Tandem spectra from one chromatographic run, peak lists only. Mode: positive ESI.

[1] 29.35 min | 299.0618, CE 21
90.0690  16
165.1947  14
203.0850  100
265.8980  16
279.0566  14

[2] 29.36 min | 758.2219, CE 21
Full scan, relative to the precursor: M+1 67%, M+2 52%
203.0854  17
239.0947  8
281.0510  12
299.0615  33
355.0694  11
359.0287  18
415.0364  13
429.0884  13
503.1081  12
758.2213  100

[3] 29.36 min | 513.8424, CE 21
58.9193  12
100.9011  12
203.0852  100
315.3383  14

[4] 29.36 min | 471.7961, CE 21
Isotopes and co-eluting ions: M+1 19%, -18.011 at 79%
51.1307  81
51.8736  80
59.8001  92
71.1328  100
188.5715  92
209.8001  86
455.8992  96

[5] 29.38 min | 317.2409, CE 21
77.9872  24
102.1279  84
203.0856  100
263.2534  23

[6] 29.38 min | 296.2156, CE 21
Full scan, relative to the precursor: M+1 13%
90.9768  24
125.1074  21
133.0768  6
190.9707  7
203.0857  41
207.1860  46
214.9046  7
226.0341  7
296.2154  100

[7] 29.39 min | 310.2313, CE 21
53.0547  13
53.9510  13
67.0264  15
107.0935  13
112.8990  12
121.0207  12
207.1861  38
310.2312  100

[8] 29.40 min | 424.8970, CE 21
51.9083  17
54.9928  16
77.0943  19
158.9642  47
203.0850  100
203.1760  17
319.7135  16
331.1600  19
338.3572  17
344.2131  18

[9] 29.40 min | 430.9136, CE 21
98.9840  100
107.0708  44
140.8222  45
158.9638  84
167.9360  44
169.0623  41
272.0701  49
342.9680  50
360.0282  53
382.0863  50

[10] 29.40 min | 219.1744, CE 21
62.9735  6
70.9144  6
109.8503  6
163.1877  5
203.0852  43
219.1744  100

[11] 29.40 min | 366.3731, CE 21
110.8580  19
238.0666  25
238.8833  22
267.7072  20
366.3740  100

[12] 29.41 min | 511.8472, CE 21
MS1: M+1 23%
74.1920  74
74.8748  72
91.3070  93
110.5749  70
149.2993  76
213.9354  87
220.5522  81
244.6361  82
255.3610  100
475.6479  76

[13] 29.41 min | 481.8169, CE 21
199.8817  12
203.0853  100
318.7913  16
354.8151  12
363.7899  43
422.8375  21

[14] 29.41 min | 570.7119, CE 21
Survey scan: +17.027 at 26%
157.9623  51
177.9013  49
233.0503  50
570.7110  100

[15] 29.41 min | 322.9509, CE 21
84.8795  16
128.0710  17
128.1281  14
203.0851  100
264.8567  16
281.9112  27
322.9507  17

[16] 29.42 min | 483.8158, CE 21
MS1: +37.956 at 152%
85.1213  14
110.9217  18
117.0100  16
120.0710  14
193.9993  16
203.0856  100

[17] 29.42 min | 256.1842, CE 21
56.0149  2
170.0152  2
173.8381  2
194.0088  12
195.0123  2
256.1842  100

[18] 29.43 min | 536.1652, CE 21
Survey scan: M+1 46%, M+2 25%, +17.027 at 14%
67.0338  43
281.0511  43
299.0616  59
354.6571  37
362.6846  33
412.9712  33
415.0364  67
536.1645  100

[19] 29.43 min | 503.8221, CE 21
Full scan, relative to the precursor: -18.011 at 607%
114.0361  17
182.9650  18
203.0854  100

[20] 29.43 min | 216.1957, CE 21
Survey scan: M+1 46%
153.1275  23
173.0804  38
184.1690  63
198.1852  100
216.1960  85

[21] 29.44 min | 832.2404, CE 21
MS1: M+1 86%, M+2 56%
149.0448  6
221.0851  9
239.0948  7
281.0511  8
285.0094  5
299.0623  16
355.0703  51
359.0271  5
415.0380  8
832.2402  100

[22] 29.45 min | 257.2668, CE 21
93.0267  7
148.9786  6
257.2669  100

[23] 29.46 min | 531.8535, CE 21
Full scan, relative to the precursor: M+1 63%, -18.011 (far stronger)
82.9111  18
82.9692  20
203.0854  100
252.0210  18
280.8389  18
391.7151  17

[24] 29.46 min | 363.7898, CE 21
50.6048  80
53.4429  88
64.3315  88
67.5834  84
133.0086  74
202.0367  99
207.7372  90
251.6990  81
271.7853  100
327.6372  85

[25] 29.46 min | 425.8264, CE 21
51.9323  17
131.8778  17
139.9884  17
203.0861  100
232.0832  16
318.7932  26
363.7904  25

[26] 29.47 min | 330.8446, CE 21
52.3989  77
63.0902  85
63.8402  77
76.7499  95
83.2007  82
83.3766  100

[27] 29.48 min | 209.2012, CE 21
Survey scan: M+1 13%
149.0233  2
203.0857  12
209.2012  100

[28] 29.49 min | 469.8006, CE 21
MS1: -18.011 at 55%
60.4066  78
75.3052  77
90.4860  88
100.2126  100
113.6024  79
117.2793  94
120.5442  85
187.5461  100

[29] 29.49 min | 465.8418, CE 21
74.0965  100
90.0097  62
137.9542  55
273.1003  69
402.7648  63
406.7919  92

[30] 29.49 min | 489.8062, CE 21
52.0791  18
54.9221  16
89.0713  17
203.0856  100
343.1269  16
403.9419  19

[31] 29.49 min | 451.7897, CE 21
60.0809  44
202.0779  100
239.2543  19
393.8976  18

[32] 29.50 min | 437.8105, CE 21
51.9276  14
53.0691  15
56.9468  18
202.0773  100
203.0853  22
264.2882  16
323.1794  16
361.7946  22
379.9347  19
437.8147  16

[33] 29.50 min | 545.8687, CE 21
72.9826  27
202.0778  100
203.0834  36
305.2765  30
373.4413  31
404.7910  27
446.3952  30
468.5040  26

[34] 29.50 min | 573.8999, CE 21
74.9721  13
127.9331  14
147.1425  15
170.1593  14
173.0604  15
202.0778  100
237.1073  14
251.9247  16
360.2667  16
489.9708  17

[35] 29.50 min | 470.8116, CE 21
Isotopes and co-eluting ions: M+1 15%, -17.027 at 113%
82.8883  17
170.1628  21
202.0777  100
232.2490  16
371.4052  15
431.4035  19
439.5031  15

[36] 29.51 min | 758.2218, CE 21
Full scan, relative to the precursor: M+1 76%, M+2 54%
202.0780  12
239.0950  7
281.0509  12
299.0618  37
355.0699  17
359.0283  22
415.0378  12
429.0897  14
503.1080  15
758.2216  100

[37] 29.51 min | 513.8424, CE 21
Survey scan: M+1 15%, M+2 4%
84.0890  15
97.8931  15
201.1022  14
202.0780  100
210.1599  13
283.2819  13
466.2883  15

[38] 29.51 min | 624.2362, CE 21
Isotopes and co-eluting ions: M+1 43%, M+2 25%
75.9650  20
202.0783  100
203.0849  26
221.0845  46
239.0950  18
392.2069  22
550.8413  18
595.6661  20
624.2334  50

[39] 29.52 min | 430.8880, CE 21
98.9844  38
126.8730  19
158.9641  34
202.0777  100
203.0861  23
235.0148  15
257.2034  17
430.8884  43

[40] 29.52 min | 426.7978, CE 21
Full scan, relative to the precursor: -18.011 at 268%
54.0414  18
77.1063  19
88.8782  19
186.9599  20
202.0775  100
203.0855  27
216.9391  23

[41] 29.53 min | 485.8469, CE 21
111.9514  16
202.0776  100
203.0862  24
307.9867  17
340.1135  17
353.6752  18
363.7891  48
408.7873  31
460.2715  18
471.7953  52

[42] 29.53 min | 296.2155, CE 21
90.9766  21
95.1041  7
103.9637  7
125.1074  19
136.8387  7
202.0780  45
203.0864  9
207.1852  50
287.1418  8
296.2152  100

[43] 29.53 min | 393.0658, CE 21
58.0897  18
72.9564  20
132.8642  17
149.0231  28
150.0269  34
171.0247  20
202.0776  100
248.9137  19
375.0106  17
393.0652  29

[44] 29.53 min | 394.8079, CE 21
66.0180  21
97.0133  16
114.9132  17
202.0779  100
203.0863  19

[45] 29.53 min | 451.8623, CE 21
60.0809  38
135.1240  18
202.0776  100
206.8992  22
316.7968  38
379.8038  21
392.8115  23
450.2849  25

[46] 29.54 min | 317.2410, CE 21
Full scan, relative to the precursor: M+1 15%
70.0857  32
102.1278  100
108.9093  29
121.0925  30
163.9174  29
194.1583  29
251.1392  29
272.1789  31

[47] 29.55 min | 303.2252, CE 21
57.6717  62
63.1549  45
84.7260  55
102.1278  100
173.5752  56
208.5184  57

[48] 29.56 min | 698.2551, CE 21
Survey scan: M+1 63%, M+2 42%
221.0848  47
225.0426  27
239.0950  31
295.1034  42
299.0620  20
369.1215  49
513.8289  16
575.7568  16
653.1982  15
698.2562  100

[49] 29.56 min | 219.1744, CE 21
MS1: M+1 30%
93.1304  7
155.0358  6
165.0687  5
219.1745  100

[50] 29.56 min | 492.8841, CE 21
69.0556  6
74.0224  6
88.0967  7
102.1277  100
158.9641  20
269.2849  6
492.8837  17

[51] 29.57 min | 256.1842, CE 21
52.0315  2
61.9858  2
75.8940  2
194.0091  13
241.1923  2
256.1841  100

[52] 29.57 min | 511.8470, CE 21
90.8762  8
203.0854  100
209.8077  7
232.9821  7
325.9448  8
403.1924  7
493.1540  8

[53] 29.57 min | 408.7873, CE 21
67.9252  7
74.0210  8
149.8804  8
203.0851  100
245.1033  7
318.7927  38
327.0193  7
336.8032  10
363.7908  10
408.7884  19

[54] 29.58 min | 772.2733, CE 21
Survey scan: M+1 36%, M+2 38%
104.0159  15
203.0856  100
221.0845  22
339.4222  16
397.6839  16
583.1309  16
772.2727  32

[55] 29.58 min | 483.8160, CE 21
104.1022  15
107.8762  19
145.0410  16
203.0855  100
469.4917  17

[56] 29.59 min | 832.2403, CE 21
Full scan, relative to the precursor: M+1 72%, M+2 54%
149.0450  6
221.0843  13
239.0954  11
281.0514  10
299.0622  18
355.0698  51
359.0283  9
429.0883  10
507.3304  6
832.2401  100

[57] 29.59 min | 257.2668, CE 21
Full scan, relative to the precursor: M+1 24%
74.8830  6
100.9417  7
119.9654  5
195.0128  7
257.2671  100

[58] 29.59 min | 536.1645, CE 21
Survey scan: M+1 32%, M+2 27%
66.0604  22
175.8080  20
203.0852  100
220.2726  22
279.1288  18
281.0516  26
299.0609  38
411.3315  21
415.0361  37
536.1647  64

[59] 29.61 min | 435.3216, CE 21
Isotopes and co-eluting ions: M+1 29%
152.8191  98
242.9698  86
253.1461  93
295.1144  100

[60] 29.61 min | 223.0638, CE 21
56.0137  12
58.0650  12
132.9820  13
149.0233  26
164.0700  11
223.0633  100

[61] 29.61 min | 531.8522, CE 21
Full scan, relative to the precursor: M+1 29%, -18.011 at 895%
195.8376  100
200.0655  74
200.1284  71
380.1000  92
472.5058  88

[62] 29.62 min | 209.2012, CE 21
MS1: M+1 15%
149.0234  3
209.2011  100

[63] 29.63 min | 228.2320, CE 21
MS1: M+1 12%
57.0053  6
77.8787  6
145.8841  7
202.0896  10
228.2321  100

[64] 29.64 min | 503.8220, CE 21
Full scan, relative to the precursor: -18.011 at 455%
83.9704  54
230.2082  53
299.0615  100
428.3307  57

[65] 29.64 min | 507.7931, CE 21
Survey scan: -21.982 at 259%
70.0150  17
105.0479  18
203.0855  100
213.9963  16
330.8460  20

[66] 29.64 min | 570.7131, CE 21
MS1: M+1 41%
124.0992  19
132.9241  15
203.0853  100
404.0988  19
468.5164  15
480.7171  18
570.7114  22

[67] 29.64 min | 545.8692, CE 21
92.0315  96
132.9846  100
150.8798  86
213.8398  97
387.9713  99
466.2115  92
502.0039  90

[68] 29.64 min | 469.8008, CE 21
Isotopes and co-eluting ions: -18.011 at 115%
59.0344  16
61.0625  18
116.9593  17
159.1778  16
171.7924  15
203.0851  100
205.8184  17
230.0429  17
450.3594  19

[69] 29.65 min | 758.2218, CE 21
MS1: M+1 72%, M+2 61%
149.0447  8
203.0854  12
281.0514  10
299.0614  31
355.0697  11
359.0286  15
415.0365  15
429.0871  10
503.1074  8
758.2209  100

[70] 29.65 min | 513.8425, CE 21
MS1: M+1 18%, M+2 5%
165.9683  18
203.0851  100
293.2162  20
330.1306  18
426.7989  22
484.4995  18

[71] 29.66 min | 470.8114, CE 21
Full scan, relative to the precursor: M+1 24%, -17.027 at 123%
83.1060  18
87.1094  20
121.1345  22
163.0877  21
183.9671  20
203.0857  100

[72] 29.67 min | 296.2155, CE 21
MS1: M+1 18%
75.0219  7
90.9767  19
125.1074  27
143.0131  6
154.1775  6
159.9272  6
207.1857  51
262.1859  6
264.0427  6
296.2155  100

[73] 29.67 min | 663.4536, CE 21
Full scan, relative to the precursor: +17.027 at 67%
85.0155  51
122.0883  41
249.9980  46
328.6501  50
388.2017  51
393.8429  45
416.4652  47
435.7109  42
495.2647  44
663.4512  100

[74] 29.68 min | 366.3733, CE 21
76.9216  18
86.9632  20
125.1049  19
289.1892  18
366.3735  100

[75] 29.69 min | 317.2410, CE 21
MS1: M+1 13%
102.1277  100
103.8934  28
166.9965  26
180.2044  29
183.8424  29
183.8805  27

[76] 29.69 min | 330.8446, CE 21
71.0857  58
187.8007  54
192.2290  60
258.8029  61
330.8459  100

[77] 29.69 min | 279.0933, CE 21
57.0699  21
58.0299  8
149.0232  100
167.0340  25
223.0759  7
252.8036  9
279.0929  84

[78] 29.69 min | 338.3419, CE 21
66.1631  9
245.2943  12
262.5968  7
338.3414  100

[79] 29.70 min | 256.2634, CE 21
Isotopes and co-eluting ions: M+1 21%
51.0455  1
57.0259  1
89.8792  1
153.8228  1
194.0091  9
203.0850  8
240.8595  1
256.2634  100

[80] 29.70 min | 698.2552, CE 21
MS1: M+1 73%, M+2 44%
149.0447  17
203.0854  100
221.0850  50
225.0429  26
232.2097  17
239.0951  27
295.1047  23
369.1227  27
663.5493  17
698.2519  87

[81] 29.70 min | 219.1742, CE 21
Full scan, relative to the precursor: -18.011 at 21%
48.9714  5
64.0835  6
75.0551  5
75.1032  5
113.8555  6
219.1745  100

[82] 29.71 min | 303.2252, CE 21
51.9781  15
91.1250  15
102.1277  40
202.0776  100
207.8953  15

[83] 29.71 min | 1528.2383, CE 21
202.0778  100
203.0857  21
213.7340  22
298.0710  18
638.2737  21
838.0945  21

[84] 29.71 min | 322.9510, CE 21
75.9053  18
78.0493  15
85.0842  14
164.8788  16
169.1378  17
202.0778  100
203.0845  16
281.9131  32
307.9276  18
322.9524  25

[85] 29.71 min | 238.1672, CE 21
67.0862  5
67.9511  5
131.0855  20
132.0888  16
202.0779  22
203.0823  6
214.1082  7
226.1418  5
229.9245  6
238.1669  100

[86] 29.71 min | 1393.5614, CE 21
195.1100  26
202.0782  100
203.0843  38
395.8245  24
465.6544  26
507.5878  23
574.5175  28
661.5077  25
1232.0200  32
1263.3391  22

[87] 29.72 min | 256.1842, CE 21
81.0882  1
85.9673  1
112.1414  1
149.1141  2
194.0089  10
196.1863  1
202.0778  7
256.1841  100

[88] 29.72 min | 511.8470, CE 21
61.9611  22
172.0529  25
202.0777  100
203.0846  22
217.0510  23

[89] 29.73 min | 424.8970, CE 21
158.9641  40
164.1201  14
187.0583  14
191.9219  13
202.0780  100
265.9809  14
306.9406  13
424.8971  31

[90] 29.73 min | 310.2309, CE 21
51.0252  17
80.0485  19
101.0840  17
112.9450  18
132.1475  16
138.9567  16
202.0777  92
207.1857  51
225.9233  17
310.2309  100

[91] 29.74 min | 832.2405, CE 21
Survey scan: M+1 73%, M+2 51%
149.0452  7
202.0779  25
221.0846  8
225.0434  6
281.0513  12
299.0611  13
355.0699  52
415.0369  7
704.9378  5
832.2400  100

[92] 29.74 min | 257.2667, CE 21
162.9769  6
195.0123  7
202.0778  39
203.0821  7
204.0677  6
215.9937  7
247.9308  6
257.2669  100

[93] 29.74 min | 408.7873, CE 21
98.9880  20
114.1313  18
122.9331  19
202.0774  100
318.7924  29
408.7873  36

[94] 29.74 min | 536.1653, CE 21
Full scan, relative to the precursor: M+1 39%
127.9906  15
161.1608  15
202.0777  100
203.0854  19
281.0516  19
299.0620  40
306.0508  17
408.7084  16
536.1659  42

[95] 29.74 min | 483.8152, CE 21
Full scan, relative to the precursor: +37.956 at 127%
62.9511  20
99.9316  18
163.8364  19
171.0798  19
202.0777  100
295.8438  23
472.1924  25

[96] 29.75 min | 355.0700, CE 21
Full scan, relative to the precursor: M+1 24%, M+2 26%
73.0468  13
113.0704  7
131.0209  7
134.1068  7
153.8411  7
285.0099  11
355.0699  100

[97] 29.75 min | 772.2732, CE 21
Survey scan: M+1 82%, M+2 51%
221.0841  77
295.1043  100
639.8519  79
772.2679  82

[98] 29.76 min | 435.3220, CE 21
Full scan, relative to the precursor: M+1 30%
98.9842  100
157.1735  58
364.3526  55

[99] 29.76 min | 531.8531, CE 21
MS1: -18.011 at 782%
59.2848  95
65.6956  79
65.7678  82
70.7051  82
79.6060  78
80.1317  79
130.0194  100
132.7981  82
387.5678  80
393.8907  87

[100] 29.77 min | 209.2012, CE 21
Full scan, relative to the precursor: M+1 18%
53.9838  2
55.9022  2
73.9334  2
79.1067  2
133.9518  2
149.0227  3
163.0742  2
209.2011  100

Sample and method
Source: Homo sapiens; human cytomegalovirus
MS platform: Thermo Orbitrap Exploris 240
Strain: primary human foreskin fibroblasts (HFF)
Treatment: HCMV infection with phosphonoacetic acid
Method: positive mode, reversed phase C18
Time: 72 hours post infection
Material: cultured primary fibroblast cells
Dose: 100 ug/mL
Title: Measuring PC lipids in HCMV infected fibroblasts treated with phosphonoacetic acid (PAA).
